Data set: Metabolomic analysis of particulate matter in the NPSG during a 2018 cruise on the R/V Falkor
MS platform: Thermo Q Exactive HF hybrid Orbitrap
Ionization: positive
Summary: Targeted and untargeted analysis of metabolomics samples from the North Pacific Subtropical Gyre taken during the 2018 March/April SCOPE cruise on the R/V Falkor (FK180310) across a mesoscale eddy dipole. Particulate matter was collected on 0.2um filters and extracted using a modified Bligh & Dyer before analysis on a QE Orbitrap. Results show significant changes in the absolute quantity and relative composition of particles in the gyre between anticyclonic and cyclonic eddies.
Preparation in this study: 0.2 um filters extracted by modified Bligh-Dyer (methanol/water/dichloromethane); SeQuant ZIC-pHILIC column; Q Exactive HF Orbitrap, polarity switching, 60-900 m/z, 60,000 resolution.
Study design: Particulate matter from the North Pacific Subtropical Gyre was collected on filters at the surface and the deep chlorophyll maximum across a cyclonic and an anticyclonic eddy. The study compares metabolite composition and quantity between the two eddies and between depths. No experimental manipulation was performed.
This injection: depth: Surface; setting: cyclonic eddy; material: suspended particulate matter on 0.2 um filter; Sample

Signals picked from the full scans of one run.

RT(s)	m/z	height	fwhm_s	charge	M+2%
796	585.863	1.3e5	17	-	-
796	310.953	1.3e5	32	-	-
796	262.034	1.2e5	49	-	-
796	345.989	1.1e5	21	-	-
796	279.961	9.5e4	38	-	-
796	424.895	8.6e4	29	-	-
796	237.149	8.4e4	266	-	-
796	178.997	7.6e4	34	-	-
796	99.532	7.6e4	12	-	-
796	83.038	7.3e4	27	-	-
796	274.274	6.4e4	9	-	-
796	253.949	6.2e4	9	-	-
796	256.264	6.2e4	36	-	-
796	205.994	5.5e4	39	-	-
796	269.175	5.3e4	9	-	-
796	581.865	5.0e4	8	-	-
796	251.128	4.8e4	6	-	-
797	398.910	3.7e5	4	-	-
797	355.888	2.3e5	4	-	-
797	587.872	1.8e5	9	-	-
797	111.056	9.4e4	394	-	-
797	168.102	5.4e4	11	-	-
798	587.860	7.3e4	14	-	-
799	91.543	9.1e4	39	-	-
800	611.860	1.4e5	33	-	-
800	151.123	6.9e4	157	-	-
800	537.893	5.8e4	7	-	-
801	64.017	2.9e5	4	-	-
801	397.915	2.4e5	4	-	-
801	355.888	2.2e5	4	-	-
801	701.861	1.1e5	24	-	-
801	128.071	7.1e4	122	-	-
801	227.318	4.7e4	6	-	-
802	278.969	7.4e4	17	-	-
802	264.014	6.5e4	52	-	-
802	121.065	6.3e4	16	-	-
802	104.082	4.9e4	11	-	-
803	137.060	4.8e4	8	-	-
804	258.134	5.8e4	11	-	-
805	125.096	2.1e5	522	-	-
805	165.091	1.5e5	468	-	-
805	145.986	1.3e5	544	-	-
806	219.978	6.5e4	36	-	-
807	154.086	1.1e5	330	-	-
807	95.049	9.1e4	36	-	-
807	235.913	6.6e4	13	-	-
807	341.196	5.5e4	13	-	-
808	179.107	2.0e5	429	-	-
808	241.004	1.6e5	52	-	-
808	365.958	9.1e4	52	-	-
808	115.557	6.7e4	20	-	-
808	163.968	6.4e4	19	-	-
808	245.139	5.6e4	16	-	-
808	161.971	3.9e5	56	-	-
808	236.985	3.3e5	49	-	-
808	195.959	1.4e5	53	-	-
808	124.084	1.4e5	424	-	-
808	195.102	1.1e5	280	-	-
808	423.899	7.7e4	31	-	-
809	223.977	3.7e5	64	-	-
809	199.097	1.8e5	346	-	-
809	477.906	1.0e5	46	-	-
809	135.081	8.6e4	335	-	-
809	161.096	7.2e4	282	-	-
809	226.180	6.5e4	135	-	-
809	168.102	5.9e4	11	-	-
809	183.138	5.3e4	8	-	-
810	139.112	1.6e5	497	-	-
810	199.133	5.4e4	16	-	-
811	226.976	3.2e5	4	-	-
811	299.931	2.8e5	4	-	-
811	89.071	2.6e5	4	-	-
811	85.077	1.7e5	6	-	-
811	266.006	1.2e5	14	-	-
811	285.170	1.0e5	167	-	-
811	311.185	5.6e4	32	-	-
812	167.071	8.5e4	47	-	-
812	130.050	6.8e4	55	-	-
812	165.064	6.5e4	22	-	-
812	228.123	6.0e4	62	-	-
812	205.998	5.9e4	37	-	-
813	177.948	1.6e5	56	-	-
813	136.112	5.7e4	152	-	-
813	152.107	5.5e4	240	-	-
814	251.991	3.2e5	64	-	-
814	400.912	7.0e4	41	-	-
814	174.113	5.7e4	190	-	-
814	84.045	5.6e4	4	-	-
814	162.972	5.4e4	19	-	-
814	147.117	5.2e4	5	-	-
815	282.279	4.1e5	403	-	-
815	340.945	1.1e5	46	-	-
815	379.938	1.1e5	55	-	-
815	269.175	6.3e4	94	-	-
815	228.131	6.0e4	57	-	-
815	225.208	5.8e4	168	-	-
815	299.149	5.4e4	32	-	-
816	283.154	8.6e4	87	-	-
816	220.971	8.3e4	56	-	-
816	148.061	7.2e4	45	-	-
816	96.045	5.4e4	304	-	-
816	225.149	4.7e4	9	-	-
817	115.557	5.2e4	40	-	-
818	251.985	1.1e5	67	-	-
818	141.091	2.2e5	512	-	-
818	107.086	1.4e5	478	-	-
818	260.988	1.3e5	50	-	-
818	243.123	1.3e5	185	-	-
818	228.196	1.1e5	504	-	-
818	280.264	1.1e5	487	-	-
818	213.149	9.6e4	285	-	-
818	364.197	5.7e4	215	-	-
818	183.138	5.4e4	225	-	-
818	287.149	4.9e4	8	-	-
818	341.946	4.2e4	5	-	-
819	363.960	2.4e5	48	1	-
819	285.005	1.3e5	45	-	-
819	322.934	8.6e4	56	-	-
819	241.107	7.2e4	111	-	-
819	133.101	6.8e4	342	-	-
819	273.133	6.8e4	51	-	-
819	239.164	5.7e4	17	-	-
819	316.176	5.2e4	9	-	-
819	297.170	5.2e4	37	-	-
819	210.113	4.8e4	13	-	-
819	191.107	4.6e4	20	-	-
820	194.085	1.1e5	176	-	-
820	306.155	5.4e4	133	-	-
820	163.075	5.4e4	17	-	-
820	209.154	5.0e4	17	-	-
820	207.102	4.6e4	21	-	-
821	85.065	5.9e4	72	-	-
821	143.070	5.1e4	171	-	-
822	165.128	4.8e4	11	-	-
822	387.932	4.3e4	10	-	-
823	261.005	1.1e5	55	-	-
823	151.087	7.6e4	146	-	-
823	98.097	4.5e4	8	-	-
823	84.045	4.3e4	15	-	-
824	299.981	1.6e5	60	-	-
825	136.076	4.4e4	9	-	-
826	135.117	7.3e4	112	-	-
827	182.045	6.3e4	64	-	-
827	98.069	6.0e4	231	-	-
827	153.074	5.9e4	165	-	-
827	277.199	4.4e4	11	-	-
828	239.139	1.9e5	341	-	-
828	125.060	1.8e5	476	-	-
828	241.144	1.3e5	322	-	-
828	349.969	9.9e4	30	-	-
828	95.050	9.0e4	17	-	-
828	344.916	8.8e4	9	-	-
828	327.994	8.6e4	38	-	-
828	223.097	6.9e4	59	-	-
828	245.139	5.6e4	87	-	-
828	258.955	1.8e5	54	-	-
828	193.123	1.5e5	377	-	-
828	286.001	1.3e5	55	-	-
828	304.978	1.1e5	46	-	-
828	350.218	7.9e4	269	-	-
828	235.913	7.1e4	126	-	-
828	137.060	6.4e4	25	-	-
828	121.065	6.3e4	70	-	-
828	199.133	5.2e4	158	-	-
828	241.155	4.3e4	15	-	-
829	114.092	3.9e5	477	-	-
829	240.957	2.0e5	6	-	-
829	201.963	1.6e5	8	-	-
829	442.883	1.2e5	8	-	-
829	350.964	1.1e5	43	-	-
829	151.148	6.4e4	190	-	-
829	352.197	5.8e4	72	-	-
829	177.091	5.3e4	38	-	-
829	274.274	5.3e4	15	-	-
829	101.071	5.1e4	7	-	-
829	98.097	5.0e4	92	-	-
829	259.118	4.6e4	7	-	-
830	348.968	3.2e5	53	-	-
830	156.102	5.9e4	222	-	-
830	168.102	5.9e4	120	-	-
830	341.196	5.7e4	82	-	-
830	473.961	5.7e4	52	-	-
831	109.065	3.5e5	547	-	-
831	251.128	5.7e4	109	-	-
831	108.081	4.5e4	5	-	-
831	315.180	4.4e4	21	-	-
832	179.143	5.1e4	229	-	-
833	84.064	6.9e4	112	-	-
834	312.041	3.9e5	137	-	-
834	242.977	3.3e5	55	1	30
834	95.050	9.5e4	32	-	-
834	308.171	9.1e4	269	-	-
834	310.310	7.3e4	27	-	-
834	207.073	6.8e4	43	-	-
834	191.107	5.3e4	8	-	-
834	149.060	5.0e4	78	-	-
834	406.244	4.4e4	20	-	-
834	143.107	4.4e4	7	-	-
835	131.070	9.4e4	174	-	-
835	286.967	7.4e4	37	-	-
835	218.139	7.0e4	186	-	-
835	147.984	5.1e4	255	-	-
835	242.139	4.6e4	23	-	-
835	390.212	4.5e4	5	-	-
837	153.128	4.8e4	205	-	-
837	284.295	4.4e4	10	-	-
837	285.030	4.9e4	10	-	-
837	91.543	4.9e4	4	-	-
838	163.033	3.1e5	6	-	-
838	96.958	2.5e5	6	-	-
838	282.970	1.7e5	14	-	-
838	241.943	1.1e5	18	-	-
838	183.953	9.5e4	7	-	-
838	138.055	7.2e4	6	-	-
838	87.056	5.5e4	15	-	-
839	165.128	4.7e4	38	-	-
840	197.154	7.6e4	262	-	-
840	97.040	4.8e4	19	-	-
840	210.113	4.6e4	55	-	-
841	141.006	1.4e5	154	-	-
841	179.054	5.7e4	4	-	-
842	165.064	9.4e4	45	-	-
842	91.030	5.3e4	116	-	-
843	184.181	5.1e4	39	-	-
843	350.181	4.3e4	43	-	-
844	146.081	7.5e4	230	-	-
845	276.181	7.8e4	308	-	-
847	207.102	4.9e4	6	-	-
847	167.047	1.6e5	354	-	-
847	224.037	6.7e4	41	-	-
847	239.164	4.5e4	216	-	-
848	147.117	5.0e4	24	-	-
848	261.134	4.4e4	6	-	-
849	274.274	5.0e4	225	-	-
849	166.098	4.7e4	38	-	-
849	313.144	4.4e4	17	-	-
851	189.160	1.4e5	27	-	-
852	169.134	6.3e4	255	-	-
852	346.223	6.0e4	217	-	-
853	91.543	4.5e4	17	-	-
856	316.176	4.3e4	30	-	-
857	149.023	2.2e5	621	-	-
857	318.112	4.6e4	36	-	-
857	280.176	4.6e4	20	-	-
857	172.097	4.6e4	107	-	-
857	119.069	4.3e4	49	-	-
857	198.040	4.2e4	26	-	-
858	184.030	1.6e5	224	-	-
858	316.212	5.4e4	183	-	-
858	64.017	3.5e5	4	-	-
858	163.033	3.2e5	4	-	-
858	137.984	2.9e5	4	-	-
858	223.945	2.9e5	4	-	-
858	96.958	2.7e5	4	-	-
858	103.087	9.5e4	15	-	-
858	80.980	9.1e4	5	-	-
858	101.071	8.2e4	6	-	-
858	217.007	5.3e4	6	-	-
858	196.133	4.5e4	58	-	-
859	242.139	4.3e4	26	-	-
860	180.102	6.5e4	58	-	-
860	299.149	4.9e4	63	-	-
861	269.035	1.4e5	269	-	-
862	143.004	6.6e4	123	-	-
863	302.160	5.4e4	172	-	-
864	195.025	1.4e5	40	-	-
866	173.117	4.3e4	8	-	-
867	241.155	4.6e4	67	-	-
870	185.154	4.6e4	109	-	-
871	258.134	5.5e4	248	-	-
871	108.081	4.8e4	35	-	-
871	149.133	4.4e4	23	-	-
872	163.033	3.1e5	7	-	-
872	96.958	2.8e5	4	-	-
872	64.017	2.8e5	4	-	-
872	137.984	2.5e5	7	-	-
872	223.945	2.4e5	4	-	-
872	272.970	1.6e5	4	-	-
872	219.990	1.6e5	5	-	-
872	226.977	1.2e5	5	-	-
872	80.980	1.2e5	6	-	-
872	133.097	7.7e4	20	-	-
872	138.055	5.7e4	16	-	-
873	131.118	9.5e4	354	-	-
873	177.091	5.1e4	83	-	-
873	297.049	5.0e4	180	-	-
873	217.007	4.7e4	18	-	-
874	380.228	9.7e4	281	-	-
874	95.050	7.9e4	16	-	-
874	338.217	4.7e4	12	-	-
878	308.091	4.5e4	16	-	-
878	256.264	4.2e4	6	-	-
879	302.196	5.8e4	157	-	-
882	137.984	2.8e5	4	-	-
882	226.937	2.7e5	8	-	-
882	234.918	2.7e5	8	-	-
882	223.945	2.4e5	5	-	-
882	222.911	1.9e5	8	-	-
882	162.929	1.3e5	8	-	-
882	154.948	7.8e4	22	-	-
882	225.980	6.0e4	8	-	-
882	267.977	5.7e4	21	-	-
885	95.050	8.3e4	15	-	-
887	140.082	5.0e4	188	-	-
887	173.117	4.2e4	25	-	-
889	290.196	6.6e4	183	-	-
889	334.223	5.9e4	281	-	-
889	294.191	5.8e4	251	-	-
889	338.218	4.7e4	80	-	-
889	231.123	4.4e4	24	-	-
889	165.128	4.3e4	48	-	-
892	95.050	9.4e4	100	-	-
892	165.064	8.8e4	4	-	-
892	350.181	4.4e4	64	-	-
894	315.180	4.5e4	27	-	-
898	125.045	2.7e5	359	-	-
898	167.067	1.2e5	353	-	-
898	184.181	4.7e4	40	-	-
899	124.038	2.2e5	357	-	-
899	332.207	6.6e4	195	-	-
899	320.171	5.8e4	166	-	-
899	406.244	4.3e4	214	-	-
899	316.176	4.3e4	46	-	-
900	120.973	3.7e5	4	-	-
900	62.983	3.6e5	4	-	-
900	219.989	5.5e4	5	-	-
900	85.065	5.3e4	86	-	-
900	382.244	4.6e4	93	-	-
900	311.186	4.6e4	88	-	-
904	103.956	9.0e4	595	-	-
904	99.532	4.9e4	70	-	-
904	99.041	4.3e4	6	-	-
905	63.064	9.5e4	351	-	-
906	280.176	4.3e4	44	-	-
907	183.033	4.7e4	120	-	-
908	341.196	4.5e4	44	-	-
909	408.223	5.3e4	177	-	-
909	196.133	4.4e4	21	-	-
910	147.117	4.8e4	83	-	-
910	420.259	4.5e4	233	-	-
911	352.233	5.3e4	88	-	-
911	126.103	4.6e4	17	-	-
911	220.118	4.5e4	58	-	-
911	236.954	4.5e4	7	-	-
912	127.112	4.6e4	255	-	-
913	120.973	3.0e5	4	-	-
913	62.983	2.6e5	5	-	-
927	241.155	4.3e4	183	-	-
930	126.041	2.3e5	354	-	-
934	171.065	1.3e5	157	-	-
934	167.071	5.6e4	63	-	-
935	134.999	4.9e4	23	-	-
936	179.074	1.1e5	24	-	-
938	178.123	4.6e4	12	-	-
939	277.111	1.0e5	23	-	-
939	352.197	4.8e4	54	-	-
941	187.144	4.3e4	45	-	-
942	266.160	4.4e4	56	-	-
948	60.056	4.3e4	24	-	-
949	324.202	7.9e4	180	-	-
949	249.185	4.5e4	190	-	-
950	166.071	1.4e5	354	-	-
950	271.008	9.0e4	330	-	-
950	364.233	8.7e4	154	-	-
950	113.097	4.5e4	235	-	-
951	394.244	4.9e4	25	-	-
951	99.532	4.5e4	6	-	-
952	256.264	4.8e4	18	-	-
952	80.980	4.4e4	33	-	-
955	62.983	1.1e5	6	-	-
956	125.020	9.5e4	349	-	-
956	130.159	6.9e4	248	-	-
958	315.181	4.8e4	58	-	-
959	165.064	8.6e4	5	-	-
960	99.041	5.0e4	253	-	-
960	165.128	4.5e4	128	-	-
962	245.139	4.9e4	67	-	-
963	256.264	4.6e4	94	-	-
964	116.989	4.5e4	32	-	-
965	352.197	4.8e4	122	-	-
968	149.060	5.1e4	259	-	-
968	168.044	1.7e5	352	-	-
968	87.056	4.3e4	62	-	-
970	147.113	9.5e4	36	-	-
970	270.012	8.5e4	329	-	-
971	130.967	5.3e4	216	-	-
971	98.097	4.3e4	159	-	-
974	172.097	4.3e4	104	-	-
978	232.984	6.3e4	191	-	-
978	183.033	4.4e4	105	-	-
985	269.011	2.9e5	325	-	-
985	200.042	1.4e5	281	-	-
988	226.021	1.6e5	326	-	-
988	119.069	4.5e4	239	-	-
989	115.087	7.3e4	138	-	-
989	396.971	7.3e4	240	-	-
989	318.112	5.0e4	42	-	-
992	116.071	1.3e5	236	-	-
992	177.091	4.4e4	142	-	-
994	143.055	7.6e4	345	-	-
